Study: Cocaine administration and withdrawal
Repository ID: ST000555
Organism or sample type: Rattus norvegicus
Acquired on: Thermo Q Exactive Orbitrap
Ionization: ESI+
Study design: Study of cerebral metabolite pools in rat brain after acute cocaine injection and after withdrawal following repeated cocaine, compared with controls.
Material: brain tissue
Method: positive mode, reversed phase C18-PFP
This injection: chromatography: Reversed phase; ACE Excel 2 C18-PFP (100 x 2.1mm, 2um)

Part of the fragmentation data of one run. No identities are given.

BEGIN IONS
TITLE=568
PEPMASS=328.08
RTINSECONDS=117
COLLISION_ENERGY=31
310.12 100
END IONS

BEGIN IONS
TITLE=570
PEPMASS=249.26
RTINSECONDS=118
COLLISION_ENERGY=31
72.20 3
81.14 13
85.17 19
95.13 21
109.21 7
113.19 27
119.21 2
121.18 6
122.22 14
123.26 3
137.13 100
138.21 10
148.13 5
153.20 4
161.15 3
176.22 6
178.17 38
179.15 9
193.20 5
221.18 18
222.30 2
230.10 3
249.22 26
END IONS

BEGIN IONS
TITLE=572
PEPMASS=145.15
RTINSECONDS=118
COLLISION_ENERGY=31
85.14 100
86.13 6
99.17 4
103.20 5
127.08 49
END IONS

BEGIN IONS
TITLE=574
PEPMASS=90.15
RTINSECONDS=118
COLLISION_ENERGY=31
61.25 26
62.09 67
72.15 100
73.13 8
90.17 2
END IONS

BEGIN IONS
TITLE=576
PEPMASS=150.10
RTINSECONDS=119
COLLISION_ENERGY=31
103.12 3
104.07 10
121.07 17
122.17 4
123.12 5
131.05 10
132.24 20
133.03 100
END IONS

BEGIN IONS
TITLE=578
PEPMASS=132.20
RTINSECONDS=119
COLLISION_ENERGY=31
86.13 100
END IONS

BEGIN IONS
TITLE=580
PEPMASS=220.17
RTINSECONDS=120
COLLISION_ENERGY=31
72.17 3
90.09 38
116.10 4
174.12 4
184.11 24
202.12 100
END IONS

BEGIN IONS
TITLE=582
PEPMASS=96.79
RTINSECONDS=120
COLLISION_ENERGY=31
55.34 22
69.14 100
79.21 76
80.36 3
82.47 4
END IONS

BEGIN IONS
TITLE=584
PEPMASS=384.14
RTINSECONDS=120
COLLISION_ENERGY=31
252.17 100
253.13 5
END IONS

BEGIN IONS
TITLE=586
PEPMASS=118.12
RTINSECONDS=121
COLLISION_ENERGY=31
72.11 100
END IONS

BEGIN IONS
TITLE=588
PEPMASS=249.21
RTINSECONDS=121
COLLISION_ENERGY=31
72.20 5
81.19 14
85.17 24
95.07 20
109.19 5
113.07 26
119.19 2
121.14 6
122.19 18
123.25 3
137.15 100
138.24 10
148.28 3
153.12 5
161.05 4
176.14 6
177.49 3
178.19 46
179.30 9
193.19 4
220.13 4
221.23 24
222.17 3
230.37 5
231.23 4
249.21 23
END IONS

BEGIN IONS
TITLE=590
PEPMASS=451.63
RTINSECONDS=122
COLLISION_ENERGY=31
136.08 5
156.09 12
157.18 45
158.14 7
185.09 100
186.19 17
234.97 6
249.28 19
250.17 4
271.24 18
272.17 5
275.19 7
277.11 17
280.33 29
303.25 8
321.19 5
336.25 6
337.66 9
338.30 11
348.43 5
364.42 3
369.48 3
381.55 7
386.42 4
399.28 8
405.29 25
406.02 13
406.99 5
415.47 13
426.13 8
430.23 5
433.24 10
434.39 6
436.70 6
442.13 56
442.88 23
END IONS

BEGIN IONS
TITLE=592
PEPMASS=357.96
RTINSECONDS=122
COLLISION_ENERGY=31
137.14 3
154.09 3
196.08 100
339.49 3
340.15 8
END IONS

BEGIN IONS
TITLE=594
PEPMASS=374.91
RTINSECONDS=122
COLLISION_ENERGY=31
272.20 6
275.28 2
299.04 3
300.02 2
340.16 63
356.99 28
358.01 100
359.12 2
END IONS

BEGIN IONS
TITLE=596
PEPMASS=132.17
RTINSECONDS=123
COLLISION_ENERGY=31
86.15 100
END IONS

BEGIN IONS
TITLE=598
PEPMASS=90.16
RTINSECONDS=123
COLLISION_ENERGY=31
59.32 3
60.43 4
61.45 25
62.12 38
72.14 100
73.07 8
90.07 3
END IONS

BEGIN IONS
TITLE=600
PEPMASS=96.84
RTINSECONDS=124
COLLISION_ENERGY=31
55.21 76
68.13 7
69.11 65
79.25 100
96.91 14
END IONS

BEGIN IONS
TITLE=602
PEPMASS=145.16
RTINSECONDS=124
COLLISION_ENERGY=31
85.13 100
86.19 7
99.10 3
103.14 4
127.07 50
END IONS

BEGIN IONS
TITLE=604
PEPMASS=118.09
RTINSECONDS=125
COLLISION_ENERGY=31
72.11 100
END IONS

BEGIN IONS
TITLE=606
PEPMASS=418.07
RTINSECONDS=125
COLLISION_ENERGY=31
384.34 2
400.12 100
401.07 4
406.86 3
END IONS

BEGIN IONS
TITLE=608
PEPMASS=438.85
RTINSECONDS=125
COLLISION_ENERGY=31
135.07 4
152.10 30
153.06 2
176.16 3
194.16 3
223.17 100
224.14 11
306.24 3
355.68 3
360.86 3
END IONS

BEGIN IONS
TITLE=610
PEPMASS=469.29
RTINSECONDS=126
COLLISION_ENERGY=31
156.21 4
157.16 47
158.12 6
185.01 100
186.03 6
235.30 3
256.14 11
271.18 5
336.18 5
338.08 3
368.65 3
374.78 2
381.45 4
385.44 3
391.52 3
394.49 3
402.17 2
406.34 4
407.67 5
419.14 7
423.16 7
423.96 4
425.19 6
426.55 2
438.01 3
442.34 7
448.11 12
448.85 3
450.24 23
451.37 27
453.53 5
454.20 4
458.03 6
458.96 6
459.80 3
460.70 5
END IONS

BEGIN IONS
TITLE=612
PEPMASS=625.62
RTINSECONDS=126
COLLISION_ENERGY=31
185.06 5
235.16 2
256.08 6
275.31 5
374.04 3
391.16 9
419.11 13
420.13 5
430.24 4
434.47 3
476.05 2
485.93 2
494.44 2
503.45 55
504.36 13
518.03 2
532.22 7
533.61 3
540.28 11
541.15 3
549.01 2
557.82 5
559.28 7
563.88 100
564.74 11
572.08 26
579.65 13
587.19 8
600.59 5
601.78 8
602.96 3
607.60 26
608.54 2
609.86 8
610.49 2
613.42 10
END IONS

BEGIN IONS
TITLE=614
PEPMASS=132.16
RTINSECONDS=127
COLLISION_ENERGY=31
86.13 100
END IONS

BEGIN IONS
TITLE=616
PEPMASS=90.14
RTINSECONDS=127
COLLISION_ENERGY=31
60.44 9
61.80 48
72.08 100
73.14 4
90.33 3
END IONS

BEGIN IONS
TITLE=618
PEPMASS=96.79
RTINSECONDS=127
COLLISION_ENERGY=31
55.14 19
67.30 3
68.07 3
69.19 100
70.37 4
79.06 22
97.11 7
END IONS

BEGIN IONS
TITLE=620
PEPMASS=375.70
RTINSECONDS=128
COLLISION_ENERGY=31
136.21 6
156.19 9
157.14 100
158.04 9
185.03 95
186.23 3
207.16 40
208.10 8
235.09 49
236.09 4
242.23 32
252.78 23
256.23 7
266.47 5
267.19 4
271.29 13
273.21 3
280.20 9
303.10 3
311.30 3
318.31 3
328.67 4
329.73 3
330.87 16
331.91 5
334.95 6
336.44 41
338.66 4
340.11 28
343.04 3
357.12 12
358.02 42
359.15 4
360.33 3
361.28 6
364.71 15
END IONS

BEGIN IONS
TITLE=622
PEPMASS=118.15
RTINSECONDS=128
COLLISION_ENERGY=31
72.22 100
END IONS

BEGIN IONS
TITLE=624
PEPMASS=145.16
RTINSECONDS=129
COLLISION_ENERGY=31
85.13 100
86.12 6
99.06 5
103.13 5
127.04 49
END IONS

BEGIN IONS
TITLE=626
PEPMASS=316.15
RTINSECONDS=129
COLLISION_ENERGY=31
270.13 100
271.12 14
END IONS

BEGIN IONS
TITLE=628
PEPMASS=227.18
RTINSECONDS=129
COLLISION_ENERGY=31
100.16 7
117.16 2
129.10 4
209.18 100
210.19 2
END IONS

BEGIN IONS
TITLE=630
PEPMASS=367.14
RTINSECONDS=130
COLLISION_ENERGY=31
229.13 11
271.13 4
331.13 11
349.11 100
END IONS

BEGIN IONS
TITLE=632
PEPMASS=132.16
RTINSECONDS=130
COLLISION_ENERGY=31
86.15 100
END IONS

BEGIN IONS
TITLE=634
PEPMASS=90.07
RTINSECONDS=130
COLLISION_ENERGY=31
58.50 2
61.09 15
61.99 69
72.14 100
73.09 9
89.93 2
END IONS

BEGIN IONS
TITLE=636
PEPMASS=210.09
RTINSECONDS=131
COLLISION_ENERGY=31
191.19 32
192.13 100
193.13 44
END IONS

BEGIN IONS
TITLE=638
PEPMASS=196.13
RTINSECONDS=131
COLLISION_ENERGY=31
137.11 43
154.06 100
164.02 3
179.10 6
END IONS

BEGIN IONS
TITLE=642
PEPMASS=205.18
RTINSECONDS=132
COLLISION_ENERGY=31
188.08 100
END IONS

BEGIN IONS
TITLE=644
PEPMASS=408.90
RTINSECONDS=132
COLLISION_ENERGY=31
188.12 25
205.13 100
END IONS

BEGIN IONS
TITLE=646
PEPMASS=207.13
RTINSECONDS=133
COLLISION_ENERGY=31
189.04 100
190.06 13
END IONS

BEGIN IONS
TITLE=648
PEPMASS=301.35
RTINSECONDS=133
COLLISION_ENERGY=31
101.19 12
119.18 3
131.10 3
145.18 100
146.24 12
159.14 45
160.17 20
161.20 4
164.14 6
171.28 3
173.29 3
185.22 4
186.14 2
187.16 4
188.16 3
193.39 3
201.12 74
202.15 18
203.18 16
204.33 5
215.29 3
216.22 5
218.23 5
220.25 8
229.23 5
230.20 13
241.35 5
242.37 7
244.18 100
245.23 39
246.34 4
259.34 3
271.18 7
272.26 5
286.22 86
287.28 16
END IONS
